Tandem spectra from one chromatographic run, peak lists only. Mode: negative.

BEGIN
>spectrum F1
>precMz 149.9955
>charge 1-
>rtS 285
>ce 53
#mz;Abund
69.4997;500
90.7378;558
111.0954;585
129.2614;656
132.9510;592
149.9960;1000
END

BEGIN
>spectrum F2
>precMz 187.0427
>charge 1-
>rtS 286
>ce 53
#mz;Abund
59.8829;275
102.5322;301
109.6120;352
115.0224;1000
132.3451;313
138.6944;289
187.0432;990
END

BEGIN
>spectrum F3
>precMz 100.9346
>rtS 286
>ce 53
#mz;Abund
61.6038;931
63.9399;903
68.5372;1000
75.2048;971
END

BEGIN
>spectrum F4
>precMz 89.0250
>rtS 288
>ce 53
#mz;Abund
71.0139;28
87.0094;24
89.0251;1000
END

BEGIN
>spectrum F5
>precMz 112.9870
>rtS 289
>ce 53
#mz;Abund
50.6934;212
56.1901;260
68.9958;1000
71.6908;270
73.0579;292
74.4136;266
82.5081;306
84.6793;306
END

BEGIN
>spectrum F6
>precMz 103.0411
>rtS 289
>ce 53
#mz;Abund
55.3994;560
57.0343;1000
73.0297;582
74.4508;521
75.0565;489
77.1700;510
97.8274;536
END

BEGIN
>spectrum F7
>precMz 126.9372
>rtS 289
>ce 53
#mz;Abund
51.8926;423
53.9650;437
55.4784;395
55.8106;426
58.1378;472
59.4906;439
82.9464;1000
84.0394;477
91.3177;474
102.3964;478
102.8412;545
END

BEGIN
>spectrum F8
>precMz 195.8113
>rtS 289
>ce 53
#mz;Abund
59.0419;260
114.1257;259
160.8431;1000
END

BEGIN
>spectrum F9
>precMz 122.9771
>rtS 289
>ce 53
#mz;Abund
73.9152;100
79.9576;1000
94.9815;171
122.9770;254
END

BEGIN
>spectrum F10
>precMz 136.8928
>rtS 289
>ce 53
#mz;Abund
66.0349;108
93.0466;1000
136.8928;47
END

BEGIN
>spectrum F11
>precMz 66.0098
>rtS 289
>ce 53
#mz;Abund
50.4293;43
51.3196;39
51.4140;46
53.4742;40
53.7710;40
54.2408;44
55.5428;44
57.9319;45
58.9489;42
61.2767;39
62.0179;43
62.3079;41
62.4958;46
66.0097;1000
END

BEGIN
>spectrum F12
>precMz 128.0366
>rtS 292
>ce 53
#mz;Abund
57.0649;317
91.9745;736
102.0404;387
103.9811;351
128.0363;1000
END

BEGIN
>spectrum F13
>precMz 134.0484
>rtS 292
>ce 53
#mz;Abund
54.9787;208
79.9145;203
107.0373;504
134.0485;1000
END

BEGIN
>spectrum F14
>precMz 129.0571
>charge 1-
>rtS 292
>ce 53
#mz;Abund
50.7548;448
55.8445;429
63.4529;451
66.5937;414
79.6634;455
88.0363;453
88.0412;1000
END

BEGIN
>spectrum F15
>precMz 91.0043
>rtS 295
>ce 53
#mz;Abund
50.9847;855
59.6773;881
66.9455;1000
79.2030;824
END

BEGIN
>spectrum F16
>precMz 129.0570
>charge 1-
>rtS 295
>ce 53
#mz;Abund
69.0313;490
71.9702;426
91.9743;1000
122.9895;439
END

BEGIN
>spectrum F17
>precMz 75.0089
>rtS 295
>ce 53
#mz;Abund
58.1795;207
58.4315;212
64.7036;235
66.7700;241
72.6747;242
75.0090;1000
END

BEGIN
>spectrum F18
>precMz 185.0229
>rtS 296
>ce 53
#mz;Abund
50.9385;699
91.9727;1000
106.0959;940
132.0958;878
END

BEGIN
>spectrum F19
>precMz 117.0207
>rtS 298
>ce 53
#mz;Abund
58.0365;277
73.0297;867
99.9267;1000
108.9781;330
END

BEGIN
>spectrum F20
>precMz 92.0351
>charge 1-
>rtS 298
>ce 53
#mz;Abund
51.4624;303
55.0397;364
92.0353;1000
END

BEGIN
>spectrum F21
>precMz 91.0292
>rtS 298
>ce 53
#mz;Abund
55.3293;579
58.7802;429
58.9666;400
59.3186;445
63.5861;470
66.2210;399
91.0294;1000
END

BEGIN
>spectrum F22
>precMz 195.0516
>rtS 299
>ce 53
#mz;Abund
58.6542;787
67.0169;690
80.3883;849
85.9697;907
97.7920;1000
104.7006;839
113.2504;992
END

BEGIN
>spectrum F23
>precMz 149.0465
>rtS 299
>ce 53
#mz;Abund
52.0037;674
54.1247;657
61.6405;627
62.4877;677
85.3135;663
91.9753;1000
95.1401;762
105.1429;751
106.7838;692
136.4438;660
END

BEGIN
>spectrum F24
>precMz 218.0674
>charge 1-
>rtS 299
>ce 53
#mz;Abund
50.8881;639
52.0095;675
52.6406;629
53.2106;640
78.2955;711
109.5745;801
113.1005;819
155.2014;888
184.5318;776
214.5100;1000
END

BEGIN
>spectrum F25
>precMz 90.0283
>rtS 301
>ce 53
#mz;Abund
56.3134;41
61.8391;47
68.8509;45
70.6837;49
82.6946;50
85.5731;62
90.0285;1000
END

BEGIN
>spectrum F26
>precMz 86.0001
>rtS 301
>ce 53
#mz;Abund
57.7903;177
67.9983;185
72.4543;159
86.0001;1000
END

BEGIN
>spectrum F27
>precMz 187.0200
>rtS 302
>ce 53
#mz;Abund
58.0297;1000
91.9747;137
111.1247;90
115.0225;437
125.0735;511
127.0528;547
128.0365;92
145.0632;531
169.0630;191
181.0661;107
END

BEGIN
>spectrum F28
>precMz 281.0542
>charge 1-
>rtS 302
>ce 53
#mz;Abund
52.9047;605
57.1264;666
58.6095;531
63.5158;562
75.3551;616
77.2586;574
78.7813;651
91.9761;1000
93.7108;724
124.4936;777
126.5037;698
END

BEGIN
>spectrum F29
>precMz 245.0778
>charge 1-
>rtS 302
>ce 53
#mz;Abund
58.0296;620
62.9800;381
91.9744;1000
103.9002;490
212.8868;425
END

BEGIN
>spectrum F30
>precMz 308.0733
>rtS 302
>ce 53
#mz;Abund
61.9883;676
85.0339;682
91.9762;1000
101.0663;770
END

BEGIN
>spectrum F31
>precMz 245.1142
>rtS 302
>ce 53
#mz;Abund
58.0296;739
74.7894;323
91.2635;439
91.2689;339
92.6344;319
107.7904;354
117.1793;360
135.3032;359
139.4534;335
236.4355;326
245.1143;1000
END

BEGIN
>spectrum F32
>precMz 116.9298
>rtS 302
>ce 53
#mz;Abund
73.0295;357
83.3457;213
84.2679;147
99.9266;1000
101.1692;146
114.5563;165
116.9300;571
END

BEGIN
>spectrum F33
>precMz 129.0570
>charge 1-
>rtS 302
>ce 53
#mz;Abund
53.1125;874
56.4380;762
58.5998;804
60.1308;829
70.8760;822
110.8797;1000
END

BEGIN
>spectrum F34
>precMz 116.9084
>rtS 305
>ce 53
#mz;Abund
60.9648;209
73.0296;572
91.9739;324
99.9269;1000
END

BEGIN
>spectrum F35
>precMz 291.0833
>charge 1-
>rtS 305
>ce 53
#mz;Abund
68.0469;460
90.1252;438
91.9737;767
245.0784;1000
END

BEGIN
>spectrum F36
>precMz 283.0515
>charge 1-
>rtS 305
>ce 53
#mz;Abund
53.8061;632
145.2373;794
179.2178;1000
END

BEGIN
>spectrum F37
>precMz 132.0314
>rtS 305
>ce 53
#mz;Abund
50.1724;792
54.2214;756
55.4690;689
67.9009;857
84.7796;924
91.9738;1000
106.4078;847
END

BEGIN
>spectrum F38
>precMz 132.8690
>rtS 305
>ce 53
#mz;Abund
53.1835;387
55.6060;391
60.3951;340
100.3997;344
101.9869;348
132.8694;1000
END

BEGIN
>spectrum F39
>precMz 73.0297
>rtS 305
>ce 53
#mz;Abund
53.2793;248
53.3261;240
55.3372;331
58.5259;312
73.0298;1000
END

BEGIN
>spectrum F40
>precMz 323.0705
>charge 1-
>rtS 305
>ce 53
#mz;Abund
52.9225;634
91.0311;604
91.9753;1000
132.0460;798
END

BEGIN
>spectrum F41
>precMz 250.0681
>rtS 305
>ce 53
#mz;Abund
73.3254;728
73.7118;694
91.9752;1000
127.7547;768
165.6913;812
END

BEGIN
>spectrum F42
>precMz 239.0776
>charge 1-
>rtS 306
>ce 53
#mz;Abund
67.7499;1000
70.8485;925
86.8757;854
91.9743;908
112.5491;821
124.6016;832
133.7260;916
169.4129;863
235.6201;923
END

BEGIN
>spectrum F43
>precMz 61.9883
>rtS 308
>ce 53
#mz;Abund
61.9882;1000
END

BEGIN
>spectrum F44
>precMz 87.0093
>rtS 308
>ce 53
#mz;Abund
72.1139;177
80.5687;162
87.0094;1000
END

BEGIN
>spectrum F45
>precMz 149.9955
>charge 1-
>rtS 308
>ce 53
#mz;Abund
52.1736;301
75.5633;367
97.9577;329
110.1664;325
126.3757;459
129.6159;393
139.3145;344
149.9958;1000
END

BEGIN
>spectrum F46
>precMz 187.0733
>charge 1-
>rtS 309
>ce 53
#mz;Abund
58.0297;551
59.0330;355
91.9721;344
91.9770;292
106.8906;305
108.0467;1000
108.9298;235
128.0572;305
END

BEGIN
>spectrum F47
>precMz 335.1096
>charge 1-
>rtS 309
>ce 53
#mz;Abund
77.0570;487
81.0214;387
89.0251;1000
105.0951;389
114.0910;457
125.0460;469
166.0935;416
END

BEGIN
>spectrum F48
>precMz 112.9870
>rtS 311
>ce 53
#mz;Abund
51.7226;131
65.6170;144
68.9958;1000
69.6297;137
85.0302;249
86.3762;151
89.9625;136
95.3126;142
101.3231;200
END

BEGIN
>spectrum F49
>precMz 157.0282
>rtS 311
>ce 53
#mz;Abund
51.7459;897
58.6942;1000
65.9596;945
END

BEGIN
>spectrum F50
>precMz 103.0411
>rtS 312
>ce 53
#mz;Abund
53.3246;307
53.3393;335
54.2817;323
57.0343;600
59.0138;385
71.1212;334
85.2317;405
103.0414;1000
END

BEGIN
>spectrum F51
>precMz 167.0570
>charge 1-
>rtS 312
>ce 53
#mz;Abund
55.2065;800
61.2048;750
67.1868;766
86.7913;767
138.9220;1000
END

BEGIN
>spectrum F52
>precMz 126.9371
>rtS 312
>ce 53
#mz;Abund
52.2139;702
52.7313;610
54.8682;634
62.2508;688
66.7461;659
76.7808;769
79.1777;725
95.5577;1000
115.1931;817
END

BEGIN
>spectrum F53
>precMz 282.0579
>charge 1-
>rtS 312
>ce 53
#mz;Abund
52.0583;652
54.2502;660
55.5373;610
67.5729;660
78.3593;688
91.9746;1000
105.1328;801
119.7310;872
261.3954;789
END

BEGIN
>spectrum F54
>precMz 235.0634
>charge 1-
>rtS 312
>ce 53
#mz;Abund
62.9668;352
103.9437;283
129.0375;508
186.2009;271
235.0636;1000
END

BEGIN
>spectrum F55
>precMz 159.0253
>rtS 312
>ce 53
#mz;Abund
50.3206;878
52.1939;742
54.1162;761
54.2882;1000
71.2067;840
79.0723;933
89.5720;920
95.6506;882
112.5385;1000
120.4023;810
134.3666;914
135.7942;872
END

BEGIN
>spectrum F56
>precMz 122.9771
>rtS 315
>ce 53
#mz;Abund
58.9025;40
79.9577;1000
94.9817;191
122.9774;285
END

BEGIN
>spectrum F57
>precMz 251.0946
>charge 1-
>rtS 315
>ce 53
#mz;Abund
50.1961;223
52.7383;243
65.4205;254
74.3151;228
91.1367;259
111.1631;286
112.3886;299
129.0380;982
133.2794;314
147.0479;440
161.4043;275
217.7383;297
228.6168;304
251.0949;1000
END

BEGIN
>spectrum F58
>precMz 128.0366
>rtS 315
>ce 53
#mz;Abund
60.8986;479
71.0924;557
75.0825;561
91.9744;728
128.0364;1000
END

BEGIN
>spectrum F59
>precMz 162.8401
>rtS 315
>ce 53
#mz;Abund
50.3917;698
59.9896;650
63.6195;683
68.1436;711
77.2553;648
82.9303;656
96.4175;651
102.4693;688
105.0205;1000
118.4010;855
END

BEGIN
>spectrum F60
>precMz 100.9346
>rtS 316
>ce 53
#mz;Abund
53.5104;700
53.6321;679
54.0164;748
63.8212;693
66.1257;669
70.3069;773
83.0152;1000
87.2086;732
96.3366;767
END

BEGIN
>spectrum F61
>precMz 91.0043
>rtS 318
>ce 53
#mz;Abund
53.4259;794
66.3869;1000
86.4991;912
END

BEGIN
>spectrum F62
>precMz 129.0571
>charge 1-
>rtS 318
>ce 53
#mz;Abund
51.0277;591
60.6413;541
75.1260;537
84.9436;1000
85.0299;878
100.7260;578
110.7388;533
END

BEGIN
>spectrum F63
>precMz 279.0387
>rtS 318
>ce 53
#mz;Abund
87.1088;792
171.0280;1000
172.7896;827
190.1722;918
END

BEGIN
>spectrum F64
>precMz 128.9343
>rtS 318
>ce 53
#mz;Abund
52.6058;833
53.7044;886
55.8673;779
58.1568;767
66.4568;784
71.0872;1000
73.2458;911
78.7887;976
100.3356;949
END

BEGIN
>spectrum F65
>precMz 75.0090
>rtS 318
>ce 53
#mz;Abund
51.3112;242
52.7334;270
67.0477;281
71.0649;295
75.0090;1000
END

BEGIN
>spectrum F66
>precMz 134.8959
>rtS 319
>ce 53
#mz;Abund
67.4750;165
74.8128;147
75.7792;190
81.7687;140
99.9268;419
100.4073;154
134.8961;1000
END

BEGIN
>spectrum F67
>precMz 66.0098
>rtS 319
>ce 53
#mz;Abund
54.4608;39
54.8451;38
64.1177;40
66.0098;1000
END

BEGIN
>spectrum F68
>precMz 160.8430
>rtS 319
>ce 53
#mz;Abund
53.8242;531
91.9727;598
104.7689;558
109.8683;559
110.7682;629
115.8281;537
156.3965;574
160.8436;1000
END

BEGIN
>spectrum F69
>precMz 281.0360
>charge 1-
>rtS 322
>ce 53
#mz;Abund
52.0341;771
55.4634;1000
59.6379;783
71.1451;759
100.4635;811
112.2695;907
128.4689;879
190.0921;889
218.6817;927
END

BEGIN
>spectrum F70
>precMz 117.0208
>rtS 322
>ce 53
#mz;Abund
57.9551;171
73.0298;720
91.9775;182
99.9266;1000
111.1376;173
END

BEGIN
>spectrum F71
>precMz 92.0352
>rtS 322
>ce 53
#mz;Abund
52.7059;231
55.9759;267
66.3763;240
70.7055;202
92.0354;1000
END

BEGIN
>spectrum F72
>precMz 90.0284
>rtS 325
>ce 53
#mz;Abund
58.6931;47
59.0543;47
90.0284;1000
END

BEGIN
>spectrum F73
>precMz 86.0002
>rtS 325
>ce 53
#mz;Abund
51.7953;158
62.3184;180
83.2812;198
86.0000;1000
END

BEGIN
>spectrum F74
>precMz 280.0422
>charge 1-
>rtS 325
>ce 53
#mz;Abund
62.4548;654
66.6508;789
76.9209;814
88.4715;884
99.1952;780
163.1804;780
272.1068;1000
END

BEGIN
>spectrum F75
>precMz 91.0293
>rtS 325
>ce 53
#mz;Abund
54.0563;407
54.2744;408
60.0509;516
84.1501;535
91.0296;1000
END

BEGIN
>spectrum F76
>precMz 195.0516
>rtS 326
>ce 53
#mz;Abund
55.8950;729
91.9758;1000
94.1330;813
135.8209;720
END

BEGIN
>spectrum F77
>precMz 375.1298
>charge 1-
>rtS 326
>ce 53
#mz;Abund
89.9907;385
91.9719;494
91.9768;813
130.0636;489
155.1096;801
322.8382;506
375.1272;1000
END

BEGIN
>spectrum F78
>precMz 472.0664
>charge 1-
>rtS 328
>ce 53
#mz;Abund
85.9182;310
91.9747;640
108.9715;321
110.9485;397
148.0417;1000
227.9978;708
289.8221;366
292.9046;378
368.9055;350
384.2399;350
445.1864;440
END

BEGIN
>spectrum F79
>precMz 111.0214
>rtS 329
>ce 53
#mz;Abund
91.9734;499
103.9702;275
111.0214;1000
END

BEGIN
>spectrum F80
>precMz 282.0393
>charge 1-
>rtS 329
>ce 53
#mz;Abund
57.0636;661
87.8758;663
167.1366;1000
204.9091;976
END

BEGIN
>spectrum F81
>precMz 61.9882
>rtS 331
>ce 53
#mz;Abund
61.9883;1000
END

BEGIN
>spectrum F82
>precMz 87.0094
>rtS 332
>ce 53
#mz;Abund
52.1196;235
56.4687;295
59.0043;256
67.8726;249
87.0095;1000
END

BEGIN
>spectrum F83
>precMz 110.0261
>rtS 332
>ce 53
#mz;Abund
53.8720;311
61.2047;322
71.1380;380
74.2805;318
78.4336;377
82.0303;806
91.9758;919
92.7097;405
98.7984;375
110.0261;1000
END

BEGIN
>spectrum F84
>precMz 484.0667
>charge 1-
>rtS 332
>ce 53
#mz;Abund
69.9366;250
91.9726;423
91.9780;293
159.0341;297
160.0415;1000
239.9967;489
246.2770;291
364.8338;352
END

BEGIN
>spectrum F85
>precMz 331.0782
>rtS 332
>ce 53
#mz;Abund
56.9966;607
63.2206;614
76.6440;664
87.0099;1000
95.4877;800
114.6526;711
148.6352;824
227.1980;772
END

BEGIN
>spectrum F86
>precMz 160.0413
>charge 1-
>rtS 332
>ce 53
#mz;Abund
91.9756;115
131.0394;222
160.0415;1000
END

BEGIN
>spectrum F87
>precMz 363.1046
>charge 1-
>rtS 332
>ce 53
#mz;Abund
91.9750;1000
115.9228;462
119.0356;497
173.9736;508
179.1857;455
255.8947;456
320.3720;503
END

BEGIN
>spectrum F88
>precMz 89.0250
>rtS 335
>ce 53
#mz;Abund
71.0139;24
87.0094;22
89.0251;1000
END

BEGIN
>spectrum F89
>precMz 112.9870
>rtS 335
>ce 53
#mz;Abund
68.9958;1000
74.4752;115
86.2766;126
91.9726;265
91.9777;157
92.5385;136
END

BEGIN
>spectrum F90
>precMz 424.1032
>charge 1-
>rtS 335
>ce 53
#mz;Abund
62.0769;284
73.8761;291
79.9579;665
120.1222;343
120.9969;386
180.0343;1000
249.2845;374
276.1274;333
END

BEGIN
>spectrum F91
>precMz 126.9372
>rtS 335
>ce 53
#mz;Abund
100.3805;863
109.9688;1000
END

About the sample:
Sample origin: Rattus norvegicus
Acquired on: Thermo Q Exactive Orbitrap
Preparation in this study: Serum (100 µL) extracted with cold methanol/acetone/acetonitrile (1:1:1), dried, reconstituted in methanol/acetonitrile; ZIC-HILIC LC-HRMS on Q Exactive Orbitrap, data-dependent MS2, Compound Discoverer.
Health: control (group housed)
Dose: 15 mg/kg/day
Time: 3 weeks treatment
Material: serum
Treatment: fluoxetine
Data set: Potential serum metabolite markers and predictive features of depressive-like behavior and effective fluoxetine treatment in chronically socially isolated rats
